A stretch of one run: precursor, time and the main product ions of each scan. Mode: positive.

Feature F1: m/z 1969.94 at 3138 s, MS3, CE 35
# Product m/z	Rel. Int.
1095.979	3
1518.255	5
1804.690	6
1816.074	3
1851.370	10
1855.981	3
1859.376	5
1877.148	6
1883.935	3
1887.595	13
1894.055	30
1898.822	36
1905.742	13
1910.184	3
1912.293	18
1915.466	25
1921.085	5
1924.858	3
1929.982	11
1930.617	29
1932.726	15
1937.094	16
1939.006	22
1939.651	8
1945.989	12
1946.694	100
1948.506	24
1949.455	3
1952.559	7
1954.082	55
1955.594	15
1961.419	4
1964.009	91
1965.401	64
1966.729	4
1968.126	3

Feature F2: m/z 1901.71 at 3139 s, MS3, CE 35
# Product m/z	Rel. Int.
736.393	16
1041.101	21
1053.305	17
1417.276	13
1484.067	23
1622.960	15
1641.171	11
1666.138	21
1667.959	13
1687.382	24
1758.300	21
1762.781	15
1765.293	43
1779.019	27
1799.260	17
1814.503	13
1819.813	13
1821.564	17
1828.466	11
1842.830	12
1843.890	14
1846.778	23
1851.215	14
1858.779	13
1864.229	31
1868.171	15
1870.600	23
1873.882	16
1877.680	16
1878.942	19
1882.541	19
1889.506	75
1892.302	57
1895.426	28
1898.046	25
1899.896	100

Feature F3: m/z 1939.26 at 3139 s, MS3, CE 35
# Product m/z	Rel. Int.
1334.781	3
1739.660	5
1778.867	12
1829.724	7
1835.756	9
1837.871	8
1846.628	5
1848.776	2
1869.389	13
1872.142	6
1877.813	2
1890.675	34
1895.398	5
1896.521	3
1897.176	5
1904.527	3
1906.753	5
1907.749	8
1909.248	9
1909.947	13
1915.181	5
1917.030	5
1921.649	7
1923.344	4
1926.050	5
1928.135	4
1929.170	24
1933.276	3
1934.032	100
1937.722	4

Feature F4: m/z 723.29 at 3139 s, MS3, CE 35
# Product m/z	Rel. Int.
326.530	6
345.383	17
395.170	4
405.157	10
405.818	17
409.350	3
413.134	4
454.737	12
472.678	3
504.717	10
531.446	5
535.368	10
548.959	4
571.933	2
580.818	32
583.471	13
584.417	4
621.583	21
630.345	100
631.168	11
678.926	8
690.211	5
695.319	4

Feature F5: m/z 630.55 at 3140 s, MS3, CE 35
# Product m/z	Rel. Int.
228.091	14
396.441	3
478.365	4
491.998	3
496.367	16
508.342	14
516.902	10
519.841	3
522.631	2
531.352	5
535.368	7
537.264	5
571.747	4
579.878	4
580.872	100
581.964	3
603.709	5
606.575	5
607.466	5
608.432	5
613.336	7
615.340	3
616.349	2
618.712	2
621.573	31

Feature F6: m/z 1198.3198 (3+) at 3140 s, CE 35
# Product m/z	Rel. Int.
981.710	3
1072.950	2
1161.624	3
1766.300	3
1785.419	5
1858.245	3
1863.081	15
1876.300	9
1880.722	3
1896.027	3
1920.908	4
1924.906	3
1926.962	5
1934.254	8
1936.260	7
1948.907	37
1949.991	4
1951.502	3
1952.524	2
1957.241	7
1973.255	3
1976.245	7
1977.101	2
1978.510	7
1979.716	5
1984.785	2
1986.186	100
1987.802	5
1989.427	3
1990.672	5
1993.593	5
1995.114	6
1996.217	2

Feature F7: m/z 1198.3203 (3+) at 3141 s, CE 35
# Product m/z	Rel. Int.
1051.621	7
1100.255	5
1171.509	5
1176.015	6
1177.075	12
1340.072	6
1802.293	6
1810.039	17
1824.225	5
1845.731	13
1861.948	5
1890.563	7
1900.350	6
1909.195	22
1916.099	9
1931.397	28
1933.372	7
1935.753	9
1940.985	8
1948.745	25
1953.213	58
1959.647	4
1961.307	22
1963.186	100
1966.370	42
1968.590	15
1969.319	8
1972.402	10
1974.716	9
1978.141	81
1979.491	9
1989.089	4
1995.014	7
1997.344	29
1998.049	21
1999.781	62

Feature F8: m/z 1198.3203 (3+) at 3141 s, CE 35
# Product m/z	Rel. Int.
584.488	7
827.534	47
828.435	12
868.007	6
930.307	9
1032.490	14
1282.837	8
1334.615	8
1375.063	16
1383.639	54
1384.355	56
1484.497	9
1614.892	6
1666.335	18
1675.014	24
1734.946	28
1735.895	23
1848.982	61
1920.096	30
1922.278	59
1932.266	71
1934.672	91
1954.180	7
1961.348	58
1964.549	9
1968.587	100
1970.021	6
1973.080	22
1974.826	44
1979.497	25
1981.453	37
1986.095	55
1988.868	20
1994.995	18
1995.858	7
1999.529	24

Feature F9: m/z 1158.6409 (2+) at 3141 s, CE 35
# Product m/z	Rel. Int.
475.185	4
682.342	5
908.569	6
1007.582	4
1009.651	6
1057.577	84
1058.685	34
1084.176	9
1084.854	4
1125.826	4
1142.784	4
1143.743	5
1144.838	3
1241.705	20
1242.742	8
1259.626	100
1260.787	43
1271.768	4
1713.982	3
1827.351	16
1841.954	5
1843.186	5
1882.750	5
1948.277	4
1954.488	26
1959.875	64
1961.777	15
1964.403	4
1965.062	6
1968.803	4
1982.512	10
1983.469	5
1990.001	4
1995.988	17
1997.578	9
1999.794	4

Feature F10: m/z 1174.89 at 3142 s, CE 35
# Product m/z	Rel. Int.
559.568	7
647.891	20
680.358	9
684.544	7
730.896	3
776.769	6
859.599	53
867.569	4
887.792	6
889.959	7
941.039	13
952.589	7
954.223	23
977.454	4
980.824	7
1009.639	11
1061.654	9
1102.875	3
1125.555	100
1132.195	11
1156.879	37

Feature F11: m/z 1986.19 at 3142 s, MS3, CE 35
# Product m/z	Rel. Int.
1631.486	2
1766.903	2
1829.159	3
1845.760	3
1861.182	2
1864.121	8
1883.914	3
1903.316	8
1905.166	3
1907.991	5
1908.685	9
1916.874	3
1918.029	14
1924.171	3
1925.154	20
1927.125	6
1930.277	8
1938.711	5
1941.178	33
1949.647	3
1951.876	5
1953.359	5
1956.369	7
1958.646	10
1961.849	2
1963.906	2
1964.907	10
1965.795	3
1966.954	4
1967.677	4
1972.078	5
1974.094	100
1978.192	11
1983.082	14
1983.978	8

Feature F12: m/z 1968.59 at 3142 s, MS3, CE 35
# Product m/z	Rel. Int.
976.300	15
1775.201	4
1779.198	17
1797.032	14
1803.179	15
1840.913	3
1860.072	7
1890.365	49
1892.252	4
1895.257	11
1897.625	32
1900.970	5
1903.320	8
1908.148	4
1911.806	3
1914.272	5
1918.491	4
1919.961	4
1921.080	19
1923.363	20
1924.161	36
1927.664	25
1930.183	3
1931.504	3
1933.179	34
1935.023	4
1936.198	28
1944.376	11
1948.652	3
1950.144	19
1955.394	8
1956.803	4
1960.123	100
1963.287	91
1964.151	8
1965.831	4

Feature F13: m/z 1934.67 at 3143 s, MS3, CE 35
# Product m/z	Rel. Int.
783.918	8
1169.969	5
1707.399	4
1790.522	8
1798.399	3
1813.885	8
1816.776	10
1828.424	30
1842.011	12
1857.238	7
1859.013	5
1868.140	7
1877.783	3
1881.653	85
1883.524	2
1886.711	7
1897.606	6
1902.446	10
1903.138	4
1904.171	4
1905.679	3
1909.003	3
1910.692	2
1913.834	3
1919.234	2
1922.957	3
1924.510	2
1927.049	3
1928.830	3
1931.658	100

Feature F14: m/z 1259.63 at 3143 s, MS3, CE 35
# Product m/z	Rel. Int.
421.416	26
449.735	19
789.867	42
804.701	18
905.417	40
917.441	52
1032.781	41
1144.652	27
1224.840	63
1231.796	48
1241.708	100

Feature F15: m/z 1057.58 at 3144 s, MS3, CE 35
# Product m/z	Rel. Int.
338.384	3
342.100	11
420.315	7
425.369	11
452.971	12
455.472	20
472.615	23
566.520	34
568.408	13
583.454	34
584.408	11
585.410	16
716.609	6
778.184	10
779.227	5
791.445	9
809.491	62
811.696	27
880.435	5
907.904	24
908.583	100
1040.906	9

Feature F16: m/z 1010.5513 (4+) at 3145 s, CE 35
# Product m/z	Rel. Int.
1829.313	2
1870.641	7
1898.578	19
1902.655	3
1913.775	2
1920.236	3
1923.816	10
1929.979	3
1930.937	30
1941.461	6
1953.088	6
1954.811	4
1956.992	4
1961.695	6
1963.849	8
1969.329	5
1970.762	7
1972.057	10
1974.354	2
1976.519	3
1980.391	3
1981.294	19
1983.352	9
1984.943	2
1985.879	6
1988.136	22
1989.473	7
1990.925	100
1992.137	2
1993.903	21
1994.771	5
1996.348	5
1997.781	30
1998.931	14

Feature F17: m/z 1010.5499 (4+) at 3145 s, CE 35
# Product m/z	Rel. Int.
584.602	5
909.292	2
993.620	2
1772.532	2
1775.425	3
1866.670	2
1869.192	8
1870.479	2
1887.185	3
1896.795	2
1927.018	12
1938.052	10
1939.791	6
1949.469	3
1952.896	3
1954.419	3
1957.944	36
1960.998	2
1963.213	10
1964.106	10
1965.048	4
1968.274	8
1969.360	2
1970.983	4
1975.563	3
1976.615	4
1977.570	8
1978.614	2
1979.449	2
1981.689	3
1982.683	13
1983.441	5
1987.214	3
1988.364	8
1992.819	100
1999.627	68

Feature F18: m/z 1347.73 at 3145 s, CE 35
# Product m/z	Rel. Int.
739.546	5
788.485	9
790.983	13
986.005	13
1006.615	7
1032.722	62
1069.474	12
1073.411	100
1172.793	27
1187.796	21
1259.889	24
1271.395	21
1279.141	28
1281.747	9
1282.527	41
1284.057	14
1286.970	14
1291.014	13
1291.662	31
1310.611	51
1325.684	9

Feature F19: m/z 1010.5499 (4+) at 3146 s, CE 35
# Product m/z	Rel. Int.
967.976	92
968.680	68
989.868	93
1032.616	27
1033.369	17
1053.253	36
1073.232	46
1073.896	45
1292.402	47
1475.679	14
1483.608	24
1484.463	22
1810.125	13
1834.517	15
1850.164	24
1871.960	18
1906.782	31
1921.522	23
1926.307	17
1928.202	13
1930.804	74
1935.551	12
1941.474	36
1961.554	26
1962.433	19
1975.448	19
1976.578	64
1977.579	33
1978.910	100
1981.819	12
1983.331	85
1986.802	24
1988.787	48
1990.827	14
1996.223	23
1998.585	13

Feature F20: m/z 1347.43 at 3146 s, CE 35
# Product m/z	Rel. Int.
544.293	12
742.974	44
861.631	100
882.707	34
908.436	8
1070.366	34
1073.710	51
1149.602	23
1311.936	8

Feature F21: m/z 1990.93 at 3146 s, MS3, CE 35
# Product m/z	Rel. Int.
1688.810	2
1827.423	2
1837.738	2
1887.854	3
1918.288	5
1923.238	5
1929.988	3
1931.846	64
1936.596	10
1940.810	2
1942.750	6
1944.157	8
1949.552	32
1950.876	3
1953.675	11
1954.736	23
1956.129	26
1957.395	7
1958.258	23
1959.629	2
1962.585	3
1964.505	3
1970.652	65
1971.378	30
1974.285	23
1977.570	6
1980.403	12
1981.575	100
1982.343	54
1986.483	38
1987.304	4
1989.237	5

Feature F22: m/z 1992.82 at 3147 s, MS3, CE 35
# Product m/z	Rel. Int.
1818.899	12
1881.208	6
1883.002	4
1888.557	3
1890.981	6
1894.836	4
1898.494	11
1900.456	52
1902.143	8
1904.509	9
1918.303	9
1920.565	5
1925.807	22
1930.178	4
1933.910	4
1938.806	5
1940.846	7
1943.625	30
1945.714	3
1948.025	9
1953.435	3
1965.805	11
1967.671	23
1968.839	7
1973.572	9
1974.529	6
1976.015	45
1976.818	25
1977.822	5
1978.625	26
1979.339	12
1982.971	7
1984.270	5
1985.363	13
1987.260	34
1990.516	100

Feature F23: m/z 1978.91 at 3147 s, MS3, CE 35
# Product m/z	Rel. Int.
1815.479	7
1821.060	6
1830.675	22
1846.174	6
1849.128	6
1865.220	10
1867.714	7
1873.797	9
1879.320	7
1884.621	8
1889.635	6
1893.301	10
1896.571	5
1904.761	56
1908.886	8
1911.517	5
1918.908	84
1923.051	88
1929.486	13
1930.919	15
1932.542	5
1933.697	18
1934.427	6
1940.275	7
1943.772	11
1944.435	18
1948.082	100
1949.423	26
1951.573	6
1956.358	63
1957.490	9
1958.817	14
1964.017	12
1972.302	35
1974.040	52
1978.899	25

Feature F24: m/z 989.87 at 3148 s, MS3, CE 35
# Product m/z	Rel. Int.
966.617	100

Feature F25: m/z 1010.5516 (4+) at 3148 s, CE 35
# Product m/z	Rel. Int.
567.392	10
584.451	18
881.610	11
891.681	9
909.700	47
1032.776	8
1791.807	8
1796.772	21
1862.644	25
1878.914	23
1906.380	24
1922.066	8
1927.240	26
1935.927	29
1939.926	9
1944.048	17
1954.435	36
1955.542	31
1959.917	34
1962.242	15
1968.961	43
1972.904	8
1977.986	12
1978.925	12
1981.724	25
1982.607	13
1984.197	9
1984.927	45
1987.854	17
1989.529	78
1991.135	27
1994.916	39
1995.856	39
1997.187	100
1997.890	41
1999.953	14

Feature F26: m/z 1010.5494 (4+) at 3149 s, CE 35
# Product m/z	Rel. Int.
428.275	3
567.121	2
583.456	5
584.604	6
667.487	2
715.421	3
810.588	4
891.471	2
909.516	7
993.480	4
1410.111	2
1857.928	17
1865.638	11
1880.383	2
1883.067	2
1898.468	36
1909.711	3
1925.875	29
1927.942	2
1937.659	3
1939.234	2
1945.632	8
1955.390	4
1957.442	3
1958.691	7
1963.858	100
1974.534	5
1982.929	4
1988.114	13
1989.259	64
1995.893	9
1996.740	2
1998.910	7

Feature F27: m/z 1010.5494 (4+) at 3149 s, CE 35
# Product m/z	Rel. Int.
968.220	15
969.112	6
970.362	7
989.830	25
1032.806	11
1073.783	28
1074.750	5
1247.279	5
1484.233	12
1840.316	10
1882.262	15
1885.261	5
1890.861	7
1913.698	38
1926.798	7
1929.781	7
1930.613	23
1938.040	68
1939.756	5
1940.520	12
1942.729	7
1951.051	7
1956.714	21
1957.836	7
1961.610	9
1969.556	5
1972.485	16
1975.336	25
1977.647	5
1986.000	100
1989.671	73
1991.426	86
1994.304	13
1995.075	32
1996.954	10
1999.184	10

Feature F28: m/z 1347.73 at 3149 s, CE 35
# Product m/z	Rel. Int.
380.210	5
464.708	12
542.231	9
638.454	5
802.879	3
935.207	20
997.111	16
1033.153	10
1073.690	30
1074.920	11
1227.243	7
1228.551	20
1279.084	19
1281.656	30
1302.974	18
1321.602	100

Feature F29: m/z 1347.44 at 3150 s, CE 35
# Product m/z	Rel. Int.
702.594	80
751.681	8
859.338	26
1065.337	37
1172.090	17
1201.266	23
1270.385	100
1273.499	28
1297.482	14
1329.797	58
1330.890	78

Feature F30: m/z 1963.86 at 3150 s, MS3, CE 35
# Product m/z	Rel. Int.
671.968	3
1769.769	5
1788.280	3
1805.892	2
1824.888	4
1843.965	3
1860.916	17
1864.264	3
1868.679	10
1877.446	2
1889.173	3
1895.989	2
1899.890	21
1906.249	9
1908.230	3
1910.383	7
1913.314	3
1917.816	4
1918.470	22
1920.747	5
1922.781	74
1935.554	11
1938.278	17
1941.840	6
1946.217	13
1951.525	8
1952.876	3
1954.732	88
1957.362	100
1958.461	7
1959.479	5

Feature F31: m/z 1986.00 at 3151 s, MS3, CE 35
# Product m/z	Rel. Int.
1799.844	20
1821.996	6
1823.135	3
1824.030	11
1874.120	3
1883.679	100
1888.947	12
1894.019	22
1895.358	5
1900.729	6
1906.065	5
1908.643	10
1914.216	9
1919.594	3
1920.198	3
1928.177	4
1933.095	9
1937.713	6
1944.682	19
1952.374	7
1953.610	11
1957.864	27
1963.421	6
1965.404	29
1967.716	26
1969.313	5
1971.156	17
1973.926	10
1975.477	7
1977.242	38
1978.424	3
1979.263	7
1980.486	3
1981.217	6
1982.138	3
1983.070	3

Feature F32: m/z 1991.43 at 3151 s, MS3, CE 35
# Product m/z	Rel. Int.
1795.373	12
1828.120	8
1836.938	10
1844.628	9
1877.023	7
1880.252	86
1883.113	7
1890.652	26
1891.300	13
1895.842	6
1902.239	6
1905.302	9
1906.883	18
1909.453	88
1914.872	15
1919.849	54
1927.776	7
1929.444	16
1930.369	17
1934.827	7
1940.952	30
1950.422	30
1951.732	64
1955.655	31
1959.603	7
1964.041	100
1966.086	14
1969.587	6
1970.588	84
1975.424	61
1977.777	51
1978.937	5
1981.224	6
1984.136	8
1986.346	60
1987.619	19

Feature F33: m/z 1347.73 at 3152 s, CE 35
# Product m/z	Rel. Int.
983.628	57
1187.909	56
1219.662	36
1250.455	73
1302.754	100
1329.658	18

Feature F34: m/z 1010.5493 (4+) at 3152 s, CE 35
# Product m/z	Rel. Int.
583.439	12
585.295	9
881.704	7
909.578	18
910.514	8
1778.689	6
1906.062	12
1910.920	8
1913.237	7
1926.592	11
1929.068	39
1932.073	41
1932.933	30
1941.899	57
1942.765	6
1943.926	100
1946.639	12
1947.979	10
1959.058	8
1960.441	8
1966.521	18
1970.657	11
1973.343	8
1975.705	9
1978.078	12
1979.154	8
1980.909	33
1983.389	24
1988.095	10
1991.391	17
1993.261	64
1994.299	15
1996.084	15
1997.052	51
1998.219	53
1999.725	20

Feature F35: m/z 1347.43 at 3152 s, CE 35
# Product m/z	Rel. Int.
640.440	25
700.872	27
864.649	66
951.631	13
1077.566	18
1165.985	17
1220.005	100
1328.624	53
1329.761	97

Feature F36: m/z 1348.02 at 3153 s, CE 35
# Product m/z	Rel. Int.
687.765	29
851.059	40
1031.191	10
1289.787	100
1332.130	88

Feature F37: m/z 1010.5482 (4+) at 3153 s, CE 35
# Product m/z	Rel. Int.
425.099	3
585.374	3
811.356	3
909.803	2
1073.695	4
1834.901	2
1838.365	4
1867.096	4
1884.092	35
1886.563	60
1895.940	4
1901.010	3
1902.285	7
1916.981	4
1926.862	3
1936.619	8
1938.835	9
1940.025	30
1943.238	12
1956.951	3
1961.153	4
1961.823	2
1965.243	4
1966.076	4
1970.000	100
1972.388	5
1976.429	10
1983.716	2
1984.761	3
1987.509	3
1988.779	7
1990.116	34
1993.326	5
1994.071	30
1995.796	4
1998.378	17

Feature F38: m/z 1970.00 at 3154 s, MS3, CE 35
# Product m/z	Rel. Int.
1784.555	8
1842.602	5
1857.328	55
1887.893	2
1915.863	22
1916.843	3
1922.327	2
1923.770	7
1926.066	8
1933.890	11
1942.898	60
1944.892	5
1948.838	49
1950.192	3
1950.917	19
1958.087	100
1968.316	25

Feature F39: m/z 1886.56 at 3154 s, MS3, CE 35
# Product m/z	Rel. Int.
530.573	9
629.728	25
976.018	14
1273.305	9
1490.645	16
1744.282	27
1762.635	13
1772.353	22
1775.778	27
1786.196	10
1798.642	7
1802.610	36
1803.632	17
1808.316	44
1809.301	28
1810.237	20
1813.457	9
1816.768	39
1828.298	15
1836.224	22
1837.532	100
1839.874	74
1843.337	14
1845.163	51
1849.184	25
1852.670	15
1855.270	27
1868.736	29
1870.097	42
1874.534	13
1876.946	11
1878.681	15
1881.894	91

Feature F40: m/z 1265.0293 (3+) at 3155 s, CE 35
# Product m/z	Rel. Int.
1721.673	8
1854.526	80
1858.675	24
1862.392	45
1866.836	9
1886.406	33
1890.890	100
1906.408	8
1924.016	8
1932.412	13
1934.988	68
1938.481	11
1945.534	8
1946.599	10
1951.101	23
1951.887	38
1954.742	12
1964.379	28
1965.357	12
1966.086	42
1968.077	58
1969.379	45
1970.429	22
1971.367	48
1974.534	44
1977.370	20
1979.453	17
1984.754	20
1986.481	8
1987.295	25
1991.736	10
1992.916	11
1993.690	59
1994.617	7
1996.794	8
1999.640	22

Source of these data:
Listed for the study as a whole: food metagenome, blank sample
MS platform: LTQ-FT (Thermo Fisher Scientific)
Sample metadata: organism: food metagenome; food: Yogurt
Project: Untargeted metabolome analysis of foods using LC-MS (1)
